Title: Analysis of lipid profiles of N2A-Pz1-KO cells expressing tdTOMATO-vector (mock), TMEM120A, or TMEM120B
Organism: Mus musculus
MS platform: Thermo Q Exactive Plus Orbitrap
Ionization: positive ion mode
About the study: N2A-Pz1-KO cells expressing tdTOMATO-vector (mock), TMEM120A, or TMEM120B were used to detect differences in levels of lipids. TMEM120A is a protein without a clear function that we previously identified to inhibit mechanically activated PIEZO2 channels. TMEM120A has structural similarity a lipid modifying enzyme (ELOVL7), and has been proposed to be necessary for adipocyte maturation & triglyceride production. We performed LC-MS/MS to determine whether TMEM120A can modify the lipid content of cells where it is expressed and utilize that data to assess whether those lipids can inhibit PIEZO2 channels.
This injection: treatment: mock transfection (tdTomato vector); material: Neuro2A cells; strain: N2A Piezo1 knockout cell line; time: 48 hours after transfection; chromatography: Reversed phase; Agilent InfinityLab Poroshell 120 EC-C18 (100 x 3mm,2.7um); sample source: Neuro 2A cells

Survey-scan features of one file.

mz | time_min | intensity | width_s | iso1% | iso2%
512.551 | 13.39 | 1.0e5 | 7 | - | -
934.636 | 13.40 | 3.3e5 | 16 | 52 | -
770.060 | 13.40 | 3.0e5 | 8 | - | -
518.492 | 13.40 | 2.9e5 | 6 | - | -
859.688 | 13.40 | 2.8e5 | 5 | - | -
845.672 | 13.40 | 2.6e5 | 11 | 44 | -
643.409 | 13.40 | 1.0e5 | 6 | - | -
591.570 | 13.41 | 1.9e5 | 10 | - | -
754.073 | 13.41 | 1.7e5 | 8 | - | -
427.393 | 13.41 | 8.6e4 | 7 | - | -
767.081 | 13.42 | 2.1e5 | 7 | - | -
752.305 | 13.42 | 1.3e5 | 3 | - | -
890.655 | 13.42 | 8.5e4 | 5 | - | -
771.228 | 13.42 | 7.7e4 | 6 | - | -
735.461 | 13.43 | 2.3e5 | 5 | - | -
796.524 | 13.43 | 1.5e5 | 7 | - | -
723.562 | 13.43 | 1.4e5 | 12 | - | -
558.485 | 13.43 | 1.3e5 | 12 | - | -
695.541 | 13.43 | 1.2e5 | 15 | - | -
574.503 | 13.43 | 9.3e4 | 11 | - | -
538.509 | 13.43 | 8.9e4 | 9 | - | -
538.161 | 13.44 | 6.1e5 | 8 | 36 | 11
425.446 | 13.44 | 3.6e5 | 11 | - | -
727.958 | 13.44 | 2.4e5 | 5 | - | -
822.611 | 13.44 | 1.8e5 | 11 | - | -
816.621 | 13.44 | 1.6e5 | 7 | - | -
859.586 | 13.44 | 1.4e5 | 23 | - | -
833.636 | 13.44 | 1.0e5 | 6 | - | -
605.528 | 13.44 | 7.4e4 | 6 | - | -
705.579 | 13.44 | 3.1e5 | 6 | - | -
617.517 | 13.44 | 1.6e5 | 10 | - | -
840.607 | 13.44 | 1.5e5 | 7 | - | -
798.561 | 13.44 | 1.3e5 | 12 | - | -
383.330 | 13.44 | 1.1e5 | 24 | - | -
538.519 | 13.44 | 9.0e4 | 4 | - | -
461.398 | 13.44 | 7.2e4 | 6 | - | -
766.526 | 13.45 | 3.7e5 | 6 | - | -
777.600 | 13.45 | 2.8e5 | 9 | - | -
824.578 | 13.45 | 2.3e5 | 10 | - | -
763.602 | 13.45 | 1.8e5 | 6 | - | -
388.341 | 13.45 | 1.8e5 | 21 | - | -
860.599 | 13.45 | 1.8e5 | 22 | - | -
788.331 | 13.45 | 1.7e5 | 6 | - | -
854.566 | 13.45 | 1.5e5 | 5 | - | -
506.492 | 13.45 | 1.1e5 | 9 | - | -
778.330 | 13.45 | 1.0e5 | 10 | - | -
755.077 | 13.45 | 9.5e4 | 4 | - | -
460.435 | 13.46 | 5.1e5 | 10 | - | -
586.438 | 13.46 | 4.2e5 | 10 | 36 | -
524.503 | 13.46 | 3.9e5 | 9 | 39 | -
337.307 | 13.46 | 3.3e5 | 7 | - | -
776.314 | 13.46 | 2.7e5 | 9 | - | -
731.578 | 13.46 | 2.4e5 | 8 | - | -
752.542 | 13.46 | 1.9e5 | 13 | - | -
794.261 | 13.46 | 1.8e5 | 15 | - | -
854.732 | 13.46 | 1.7e5 | 6 | 61 | -
780.267 | 13.46 | 1.6e5 | 10 | - | -
687.558 | 13.46 | 1.5e5 | 9 | - | -
371.204 | 13.46 | 1.4e5 | 14 | - | -
817.541 | 13.46 | 1.3e5 | 11 | - | -
727.527 | 13.46 | 1.3e5 | 4 | - | -
768.084 | 13.46 | 1.3e5 | 2 | 129 | -
812.291 | 13.46 | 1.1e5 | 8 | 73 | -
479.372 | 13.46 | 9.5e4 | 11 | - | -
341.304 | 13.46 | 8.5e4 | 4 | - | -
830.566 | 13.47 | 6.2e5 | 11 | 60 | -
780.609 | 13.47 | 5.4e5 | 13 | - | -
769.556 | 13.47 | 3.4e5 | 9 | - | -
843.628 | 13.47 | 2.9e5 | 9 | - | -
807.629 | 13.47 | 2.2e5 | 11 | - | -
673.542 | 13.47 | 1.8e5 | 9 | - | -
360.323 | 13.47 | 1.6e5 | 10 | - | -
625.968 | 13.47 | 1.2e5 | 9 | - | -
830.586 | 13.47 | 1.1e5 | 12 | - | -
464.373 | 13.47 | 1.1e5 | 12 | - | -
616.514 | 13.48 | 3.3e5 | 9 | - | -
763.506 | 13.48 | 2.8e5 | 8 | - | -
528.462 | 13.48 | 2.5e5 | 5 | - | -
657.581 | 13.48 | 1.5e5 | 15 | - | -
486.451 | 13.48 | 1.5e5 | 11 | - | -
409.237 | 13.48 | 1.1e5 | 13 | - | -
575.503 | 13.48 | 1.1e5 | 6 | - | -
633.512 | 13.48 | 9.7e4 | 12 | - | -
861.603 | 13.48 | 9.7e4 | 7 | - | -
399.346 | 13.48 | 7.7e4 | 9 | - | -
770.568 | 13.49 | 6.6e5 | 23 | - | -
703.526 | 13.49 | 2.8e5 | 11 | - | -
443.409 | 13.49 | 2.6e5 | 7 | - | -
811.288 | 13.49 | 2.5e5 | 9 | - | -
786.503 | 13.49 | 2.0e5 | 11 | - | -
864.622 | 13.49 | 1.6e5 | 9 | - | -
859.603 | 13.49 | 1.2e5 | 8 | - | -
368.352 | 13.49 | 1.1e5 | 8 | - | -
428.409 | 13.49 | 9.4e4 | 6 | - | -
361.183 | 13.49 | 9.3e4 | 5 | - | -
922.636 | 13.49 | 9.2e4 | 9 | - | -
822.562 | 13.49 | 8.0e4 | 6 | - | -
730.574 | 13.50 | 5.1e5 | 8 | - | -
911.640 | 13.50 | 2.6e5 | 9 | 40 | -
694.537 | 13.50 | 2.1e5 | 12 | - | -
697.522 | 13.50 | 1.9e5 | 6 | - | -
725.508 | 13.50 | 1.6e5 | 12 | 48 | -
376.395 | 13.50 | 1.4e5 | 9 | - | -
381.372 | 13.50 | 1.3e5 | 17 | - | -
743.604 | 13.50 | 1.2e5 | 10 | - | -
813.522 | 13.50 | 1.2e5 | 11 | - | -
682.289 | 13.51 | 5.6e5 | 8 | 31 | -
811.592 | 13.51 | 4.5e5 | 9 | - | -
846.620 | 13.51 | 2.4e5 | 7 | 55 | -
877.615 | 13.51 | 2.1e5 | 8 | - | -
825.582 | 13.51 | 1.7e5 | 21 | - | -
491.424 | 13.51 | 1.2e5 | 6 | - | -
597.936 | 13.51 | 1.2e5 | 8 | - | -
425.398 | 13.51 | 8.7e4 | 8 | - | -
441.393 | 13.51 | 7.8e4 | 11 | - | -
600.534 | 13.51 | 2.0e5 | 8 | - | -
804.610 | 13.51 | 2.0e5 | 11 | - | -
461.439 | 13.51 | 1.7e5 | 6 | - | -
840.716 | 13.51 | 1.7e5 | 8 | - | -
458.420 | 13.51 | 1.5e5 | 2 | - | -
455.493 | 13.51 | 1.3e5 | 6 | - | -
607.566 | 13.51 | 1.2e5 | 5 | - | -
743.577 | 13.52 | 5.8e5 | 10 | - | -
842.625 | 13.52 | 4.7e5 | 9 | - | -
806.625 | 13.52 | 4.3e5 | 10 | - | -
696.519 | 13.52 | 4.2e5 | 8 | - | -
800.579 | 13.52 | 4.1e5 | 9 | 55 | -
868.641 | 13.52 | 3.2e5 | 9 | 56 | -
650.511 | 13.52 | 2.9e5 | 9 | 49 | -
858.582 | 13.52 | 2.4e5 | 20 | - | -
858.600 | 13.52 | 2.3e5 | 6 | - | -
812.519 | 13.52 | 2.3e5 | 11 | - | -
632.509 | 13.52 | 2.2e5 | 10 | - | -
720.365 | 13.52 | 1.1e5 | 7 | - | -
617.586 | 13.52 | 1.1e5 | 8 | - | -
465.392 | 13.52 | 1.1e5 | 6 | - | -
563.915 | 13.52 | 9.9e4 | 12 | - | -
838.651 | 13.52 | 9.5e4 | 5 | - | -
338.310 | 13.52 | 8.6e4 | 4 | - | -
712.569 | 13.53 | 6.3e5 | 9 | 20 | -
843.592 | 13.53 | 3.8e5 | 12 | - | -
762.503 | 13.53 | 3.7e5 | 10 | - | -
803.351 | 13.53 | 3.4e5 | 9 | - | -
583.475 | 13.53 | 2.3e5 | 8 | - | -
461.366 | 13.53 | 1.9e5 | 11 | - | -
780.589 | 13.53 | 1.6e5 | 6 | 52 | -
812.596 | 13.53 | 1.5e5 | 7 | - | -
778.584 | 13.53 | 1.4e5 | 13 | - | -
433.333 | 13.53 | 1.1e5 | 12 | - | -
788.518 | 13.54 | 5.7e5 | 9 | - | -
759.288 | 13.54 | 2.8e5 | 11 | - | -
768.266 | 13.54 | 2.8e5 | 7 | - | -
363.323 | 13.54 | 1.9e5 | 5 | - | -
751.600 | 13.54 | 1.7e5 | 9 | - | -
915.592 | 13.54 | 1.6e5 | 9 | - | -
776.626 | 13.54 | 1.1e5 | 7 | - | -
626.441 | 13.54 | 7.7e4 | 3 | - | -
851.296 | 13.55 | 3.5e5 | 7 | - | -
816.537 | 13.55 | 2.4e5 | 18 | - | -
878.619 | 13.55 | 1.6e5 | 11 | - | -
554.477 | 13.55 | 1.2e5 | 9 | - | -
463.345 | 13.55 | 1.2e5 | 5 | - | -
301.140 | 13.55 | 9.9e4 | 3 | - | -
619.912 | 13.55 | 9.2e4 | 4 | - | -
369.391 | 13.56 | 5.9e5 | 8 | - | -
309.314 | 13.56 | 4.8e5 | 8 | 26 | -
795.571 | 13.56 | 1.9e5 | 6 | - | -
424.450 | 13.56 | 1.9e5 | 8 | - | -
877.320 | 13.56 | 1.8e5 | 3 | - | -
454.461 | 13.56 | 1.6e5 | 10 | - | -
316.320 | 13.56 | 9.8e4 | 8 | - | -
577.519 | 13.56 | 8.8e4 | 5 | - | -
548.503 | 13.56 | 8.5e4 | 11 | - | -
582.472 | 13.57 | 4.1e5 | 7 | - | -
633.581 | 13.57 | 3.2e5 | 12 | 66 | -
826.594 | 13.57 | 2.9e5 | 9 | 62 | -
789.522 | 13.57 | 2.7e5 | 7 | - | -
769.545 | 13.57 | 2.3e5 | 8 | - | -
845.644 | 13.57 | 2.1e5 | 6 | - | -
700.527 | 13.57 | 1.7e5 | 6 | - | -
868.604 | 13.57 | 1.5e5 | 7 | - | -
328.320 | 13.57 | 1.1e5 | 3 | - | -
653.999 | 13.57 | 9.2e4 | 8 | - | -
892.320 | 13.57 | 5.6e5 | 6 | 45 | -
705.525 | 13.57 | 2.7e5 | 10 | - | -
936.652 | 13.57 | 2.3e5 | 9 | - | -
738.064 | 13.57 | 2.2e5 | 5 | - | -
311.330 | 13.57 | 1.7e5 | 5 | - | -
756.588 | 13.57 | 1.7e5 | 9 | - | -
755.081 | 13.57 | 1.6e5 | 3 | - | -
710.559 | 13.57 | 1.5e5 | 10 | - | -
832.641 | 13.57 | 1.2e5 | 9 | - | -
789.619 | 13.57 | 8.9e4 | 6 | - | -
805.613 | 13.57 | 8.4e4 | 5 | - | -
537.879 | 13.57 | 7.6e4 | 4 | - | -
778.557 | 13.57 | 7.5e4 | 6 | - | -
746.060 | 13.58 | 3.2e5 | 3 | - | -
726.533 | 13.58 | 1.3e5 | 5 | - | -
658.524 | 13.58 | 1.1e5 | 6 | - | -
386.362 | 13.58 | 1.0e5 | 7 | - | -
